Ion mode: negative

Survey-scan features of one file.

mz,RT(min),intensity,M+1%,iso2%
427.161,5.72,4.4e1,-,-
619.281,5.72,3.6e1,-,-
577.138,5.72,1.6e1,-,-
663.268,5.73,7.1e1,-,-
603.281,5.73,6.7e1,-,-
587.169,5.73,4.2e1,-,-
726.057,5.73,2.9e1,-,-
716.031,5.73,2.5e1,-,-
648.281,5.73,2.2e1,-,-
777.283,5.73,1.9e1,-,-
779.284,5.73,1.6e1,-,-
623.147,5.73,1.4e1,-,-
146.938,5.73,1.0e1,-,-
462.091,5.74,5.3e1,-,-
554.115,5.74,2.9e1,-,-
544.173,5.74,2.4e1,-,-
205.044,5.74,2.0e1,-,-
597.211,5.74,9.1e0,-,-
647.270,5.75,5.3e1,-,-
690.090,5.75,5.0e1,-,-
613.158,5.75,3.9e1,-,-
699.093,5.75,3.4e1,-,-
808.021,5.75,1.7e1,-,-
730.057,5.75,1.3e1,-,-
689.071,5.76,6.0e1,-,-
738.093,5.76,2.9e1,-,-
604.282,5.76,2.5e1,-,-
693.086,5.77,5.9e1,-,-
763.320,5.77,2.5e1,-,-
694.080,5.77,2.2e1,-,-
639.158,5.77,1.3e1,-,-
807.299,5.78,5.5e1,-,-
786.067,5.78,1.1e1,-,-
1047.347,5.78,1.0e1,-,-
853.018,5.79,1.5e1,-,-
839.310,5.79,1.2e1,-,-
764.317,5.79,1.2e1,-,-
517.298,5.79,7.1e0,-,-
713.173,5.81,8.1e0,-,-
137.008,5.82,4.4e1,-,-
577.168,5.82,9.4e0,-,-
537.313,5.83,1.4e1,-,-
563.016,5.84,1.5e1,-,-
161.046,5.84,1.0e1,-,-
521.329,5.85,5.4e1,-,-
127.868,5.85,1.0e1,-,-
137.008,5.86,3.5e1,-,-
125.880,5.86,1.6e1,-,-
523.354,5.87,3.0e1,25,-
102.947,5.87,2.0e1,-,-
134.875,5.87,1.4e1,-,-
546.096,5.87,1.2e1,-,-
427.159,5.88,4.1e1,-,-
179.109,5.88,2.6e1,-,-
173.872,5.88,9.1e0,-,-
559.306,5.90,1.1e1,-,-
777.266,5.91,1.3e1,-,-
522.333,5.92,2.0e1,-,-
133.014,5.92,8.1e0,-,-
787.266,5.93,2.0e1,-,-
835.334,5.94,2.8e1,-,-
587.171,5.94,1.2e1,-,-
959.283,5.94,5.1e1,-,-
565.002,5.95,4.3e1,-,-
985.167,5.95,2.2e1,-,-
645.256,5.95,1.5e1,-,-
573.030,5.96,5.2e1,-,-
1044.117,5.96,5.1e1,68,32
626.994,5.96,3.2e1,-,-
1124.367,5.96,3.2e1,-,-
995.181,5.96,2.7e1,-,-
837.178,5.96,2.2e1,-,-
477.490,5.96,1.8e1,-,-
969.219,5.97,5.7e1,-,-
600.980,5.97,5.6e1,38,71
532.029,5.97,4.5e1,-,-
523.022,5.97,4.4e1,-,-
617.972,5.97,2.5e1,-,-
1436.401,5.97,2.5e1,-,-
1138.370,5.97,2.3e1,-,-
539.042,5.97,7.1e0,-,-
615.980,5.98,5.7e1,-,-
1004.139,5.98,5.2e1,-,-
259.012,5.98,5.0e1,-,-
999.271,5.98,5.0e1,-,-
290.989,5.98,4.4e1,-,-
1494.278,5.98,4.4e1,-,-
518.088,5.98,4.3e1,-,-
1496.251,5.98,4.2e1,-,-
1122.386,5.98,3.6e1,-,-
1023.147,5.98,3.2e1,-,-
560.071,5.98,3.0e1,-,-
1095.390,5.98,3.0e1,-,-
168.836,5.98,2.9e1,-,-
1035.144,5.98,2.5e1,-,-
115.921,5.98,2.2e1,-,-
1111.366,5.98,1.7e1,-,-
248.849,5.99,7.2e1,-,-
428.107,5.99,6.3e1,-,-
1053.122,5.99,6.1e1,60,-
926.171,5.99,5.7e1,-,-
521.024,5.99,5.1e1,-,-
474.096,5.99,3.5e1,-,-
1106.104,5.99,3.3e1,-,-
137.012,5.99,3.2e1,-,-
226.875,5.99,2.9e1,-,-
1455.275,5.99,2.3e1,-,-
994.189,5.99,2.3e1,-,-
462.101,5.99,2.3e1,-,-
1021.143,5.99,2.0e1,-,-
174.828,5.99,2.0e1,-,-
431.127,5.99,1.5e1,-,-
188.854,5.99,1.5e1,-,-
1060.117,5.99,1.4e1,-,-
460.067,5.99,1.4e1,-,-
1051.128,6.00,5.1e1,-,-
1018.126,6.00,4.3e1,94,-
449.063,6.00,3.7e1,-,-
170.833,6.00,3.3e1,-,-
572.043,6.00,3.2e1,-,-
584.023,6.00,3.0e1,-,-
1049.138,6.00,2.0e1,-,-
160.842,6.00,1.7e1,-,-
172.832,6.00,3.6e1,-,-
1042.105,6.00,3.6e1,-,-
179.880,6.00,2.7e1,-,-
1022.135,6.01,6.8e1,-,-
495.108,6.01,4.6e1,-,-
634.985,6.01,9.1e0,-,-
546.072,6.02,6.1e1,-,-
152.897,6.02,3.2e1,-,-
549.025,6.02,2.4e1,-,-
984.280,6.02,2.4e1,-,-
566.997,6.02,2.1e1,-,-
642.993,6.02,1.8e1,-,-
412.980,6.02,8.1e0,-,-
336.040,6.03,2.8e1,-,-
586.033,6.03,2.3e1,-,-
573.270,6.03,1.4e1,-,-
571.032,6.04,4.9e1,-,-
371.110,6.04,4.7e1,-,-
691.947,6.04,3.3e1,-,-
821.304,6.04,1.1e1,-,-
186.858,6.04,1.1e1,-,-
879.169,6.05,1.9e1,-,-
354.098,6.05,1.7e1,-,-
487.118,6.05,2.7e1,-,-
534.026,6.05,2.2e1,-,-
137.008,6.06,4.3e1,-,-
341.106,6.07,4.3e1,-,-
448.071,6.07,2.4e1,-,-
562.079,6.07,1.5e1,-,-
541.034,6.07,1.0e1,-,-
707.232,6.08,1.2e1,-,-
223.059,6.12,2.7e1,-,-
661.260,6.12,1.7e1,-,-
162.839,6.12,8.1e0,-,-
429.176,6.13,5.7e1,-,-
134.870,6.13,9.7e0,-,-
225.112,6.14,5.5e1,-,-
181.121,6.14,1.6e1,-,-
562.331,6.14,1.1e1,-,-
519.312,6.15,5.5e1,31,-
127.869,6.15,1.3e1,-,-
134.990,6.15,8.1e0,-,-
521.331,6.16,3.4e1,-,-
577.301,6.16,1.2e1,-,-
761.290,6.16,1.2e1,-,-
146.939,6.16,1.1e1,-,-
789.260,6.17,6.5e1,47,-
888.178,6.17,1.6e1,-,-
103.922,6.17,1.4e1,-,-
552.171,6.18,3.6e1,-,-
205.046,6.18,7.3e0,-,-
691.085,6.19,3.8e1,-,-
183.015,6.19,1.7e1,-,-
617.271,6.20,1.2e1,-,-
102.947,6.21,3.1e1,-,-
100.933,6.22,1.8e1,-,-
206.970,6.22,7.8e0,-,-
501.309,6.23,1.8e1,-,-
572.225,6.23,1.2e1,-,-
145.935,6.23,7.4e0,-,-
477.102,6.25,3.1e1,-,-
523.360,6.25,2.0e1,-,-
577.315,6.26,1.7e1,-,-
491.162,6.26,1.4e1,-,-
547.329,6.26,8.1e0,-,-
125.875,6.27,2.3e1,-,-
102.948,6.27,2.3e1,-,-
160.843,6.27,1.4e1,-,-
736.106,6.28,1.5e1,-,-
162.980,6.28,1.3e1,-,-
620.092,6.30,3.3e1,-,-
103.917,6.30,9.1e0,-,-
178.977,6.32,7.1e0,-,-
659.260,6.33,2.2e1,-,-
115.919,6.33,1.8e1,-,-
624.093,6.33,1.3e1,-,-
160.847,6.33,9.1e0,-,-
137.009,6.33,3.9e1,-,-
620.104,6.33,2.5e1,-,-
103.924,6.33,1.7e1,-,-
517.275,6.33,7.1e0,-,-
691.094,6.34,1.5e1,-,-
174.831,6.34,1.3e1,-,-
601.270,6.34,1.2e1,-,-
127.868,6.34,1.0e1,-,-
675.274,6.35,2.8e1,-,-
640.110,6.36,5.4e1,-,-
133.017,6.36,1.1e1,-,-
145.930,6.36,1.0e1,-,-
179.109,6.37,5.1e1,-,-
641.109,6.37,5.1e1,-,-
438.018,6.37,2.7e1,-,-
596.117,6.37,1.2e1,-,-
643.125,6.37,7.1e0,-,-
168.837,6.38,2.9e1,-,-
102.950,6.38,2.6e1,-,-
521.338,6.38,1.3e1,-,-
172.832,6.39,2.6e1,-,-
617.267,6.40,2.8e1,-,-
675.257,6.40,2.5e1,-,-
438.025,6.41,2.8e1,-,-
183.013,6.41,1.7e1,-,-
134.865,6.41,8.1e0,-,-
439.030,6.42,2.0e1,-,-
543.302,6.42,1.4e1,-,-
561.329,6.44,2.3e1,-,-
206.968,6.44,1.0e1,-,-
605.351,6.44,3.1e1,-,-
501.297,6.44,1.4e1,-,-
146.939,6.44,1.2e1,-,-
136.873,6.45,1.2e1,-,-
621.343,6.45,9.1e0,-,-
162.982,6.45,9.1e0,-,-
709.392,6.46,7.1e0,-,-
610.100,6.47,1.6e1,-,-
493.112,6.48,1.5e1,-,-
183.017,6.49,1.2e1,-,-
601.288,6.49,9.1e0,-,-
146.935,6.49,9.0e0,-,-
449.193,6.49,1.2e1,-,-
160.848,6.50,1.6e1,-,-
675.246,6.50,9.1e0,-,-
606.337,6.50,9.0e0,-,-
170.834,6.52,3.1e1,-,-
739.218,6.52,1.7e1,-,-
205.120,6.52,1.1e1,-,-
162.987,6.52,9.6e0,-,-
174.871,6.52,8.1e0,-,-
492.108,6.54,4.5e1,-,-
178.978,6.54,8.1e0,-,-
476.103,6.55,2.5e1,-,-
790.274,6.55,1.9e1,-,-
115.920,6.55,1.8e1,-,-
114.942,6.55,8.1e0,-,-
103.918,6.56,1.6e1,-,-
677.129,6.56,8.5e0,-,-
145.931,6.58,1.3e1,-,-
747.233,6.59,8.0e0,-,-
543.315,6.60,2.0e1,-,-
471.185,6.60,3.6e1,-,-
476.110,6.60,2.3e1,-,-
561.324,6.60,2.2e1,-,-
127.869,6.60,1.8e1,-,-
162.840,6.60,1.4e1,-,-
179.112,6.60,9.1e0,-,-
562.344,6.61,7.1e0,-,-
102.946,6.62,2.5e1,-,-
575.286,6.62,1.1e1,-,-
501.299,6.63,1.6e1,-,-
103.921,6.63,1.4e1,-,-
438.024,6.63,9.1e0,-,-
521.313,6.63,7.6e0,-,-
492.108,6.65,4.1e1,-,-
125.874,6.65,2.8e1,-,-
160.837,6.66,1.3e1,-,-
146.938,6.66,1.2e1,-,-
927.328,6.66,7.1e0,-,-
490.125,6.67,7.1e1,-,-
445.135,6.67,2.8e1,-,-
134.988,6.67,1.1e1,-,-
306.082,6.67,9.1e0,-,-
603.335,6.68,3.0e1,-,-
623.191,6.68,1.8e1,-,-
446.135,6.68,1.7e1,-,-
117.930,6.68,1.5e1,-,-
100.932,6.68,1.4e1,-,-
173.869,6.68,1.2e1,-,-
543.322,6.69,2.2e1,-,-
491.130,6.70,1.9e1,-,-
174.835,6.70,1.5e1,-,-
587.331,6.70,7.1e0,-,-
162.842,6.71,1.8e1,-,-
478.112,6.71,7.7e0,-,-
168.836,6.71,1.9e1,-,-
563.350,6.71,1.1e1,-,-
102.945,6.72,2.2e1,-,-
172.829,6.74,2.6e1,-,-
306.076,6.74,1.0e1,-,-
583.276,6.74,8.1e0,-,-
146.939,6.75,1.2e1,-,-
585.320,6.75,7.1e0,-,-
507.116,6.76,2.4e1,-,-
162.980,6.77,9.8e0,-,-
102.950,6.77,2.6e1,-,-
162.838,6.77,2.1e1,-,-
103.918,6.78,1.2e1,-,-
161.866,6.78,1.1e1,-,-
543.042,6.79,1.7e1,-,-
543.306,6.79,1.4e1,-,-
160.838,6.79,1.2e1,-,-
101.941,6.79,8.1e0,-,-
115.919,6.80,2.0e1,-,-
141.871,6.82,1.1e1,-,-
170.838,6.83,3.4e1,-,-
605.339,6.84,1.3e1,-,-
561.318,6.84,1.1e1,-,-
117.929,6.86,1.6e1,-,-
127.870,6.87,1.9e1,-,-
174.827,6.87,1.4e1,-,-
160.842,6.87,2.5e1,-,-
136.874,6.87,1.3e1,-,-
178.867,6.87,7.7e0,-,-
479.252,6.88,1.8e1,-,-
162.842,6.89,1.4e1,-,-
161.862,6.89,1.2e1,-,-
197.811,6.89,1.1e1,-,-
138.871,6.89,8.1e0,-,-
170.833,6.93,3.8e1,-,-
168.833,6.93,2.0e1,-,-
103.921,6.93,1.0e1,-,-
145.934,6.94,1.2e1,-,-
172.832,6.95,3.6e1,-,-
125.870,6.95,2.8e1,-,-
174.825,6.97,1.6e1,-,-
114.937,6.98,8.1e0,-,-
168.836,6.98,2.6e1,-,-
117.929,6.98,1.9e1,-,-
100.933,6.99,1.3e1,-,-
479.257,6.99,1.0e1,-,-
197.810,7.00,2.0e1,-,-
173.869,7.00,1.8e1,-,-
129.868,7.01,9.1e0,-,-
115.920,7.02,2.3e1,-,-
101.943,7.03,7.1e0,-,-
138.866,7.04,1.1e1,-,-
161.864,7.04,9.3e0,-,-
709.344,7.04,7.1e0,-,-
174.832,7.07,2.1e1,-,-
195.815,7.07,1.2e1,-,-
136.872,7.09,1.2e1,-,-
137.010,7.09,4.0e1,-,-
615.274,7.09,8.1e0,-,-
160.846,7.10,2.2e1,-,-
160.841,7.12,2.4e1,-,-
122.893,7.14,9.0e0,-,-
162.839,7.15,2.1e1,-,-
102.948,7.17,2.7e1,-,-
115.923,7.17,2.0e1,-,-
195.808,7.17,1.6e1,-,-
145.925,7.17,9.1e0,-,-
100.931,7.18,1.4e1,-,-
170.834,7.19,4.2e1,-,-
180.864,7.19,9.1e0,-,-
197.808,7.20,2.8e1,-,-
173.868,7.20,1.1e1,-,-
137.009,7.21,3.9e1,-,-
127.866,7.21,1.8e1,-,-
853.427,7.24,1.4e1,-,-
172.833,7.25,4.1e1,-,-
117.922,7.25,1.0e1,-,-
476.105,7.26,1.3e1,-,-
101.933,7.26,7.1e0,-,-
164.838,7.27,1.2e1,-,-
170.832,7.28,4.3e1,-,-
168.837,7.28,2.2e1,-,-
183.016,7.28,8.1e0,-,-
199.805,7.29,2.0e1,-,-
176.837,7.31,7.1e0,-,-
162.840,7.31,3.1e1,-,-
174.832,7.33,1.8e1,-,-
102.951,7.34,2.0e1,-,-
134.988,7.35,1.0e1,-,-
115.921,7.36,2.9e1,-,-
218.865,7.37,1.1e1,-,-
168.836,7.38,2.7e1,-,-
115.918,7.39,2.3e1,-,-
199.810,7.39,2.2e1,-,-
174.833,7.40,1.8e1,-,-
100.936,7.41,9.7e0,-,-
160.842,7.42,3.0e1,-,-
145.931,7.42,1.5e1,-,-
103.917,7.42,1.2e1,-,-
183.015,7.43,1.2e1,-,-
178.863,7.43,7.1e0,-,-
172.831,7.44,3.0e1,-,-
161.867,7.44,1.2e1,-,-
164.835,7.44,1.2e1,-,-
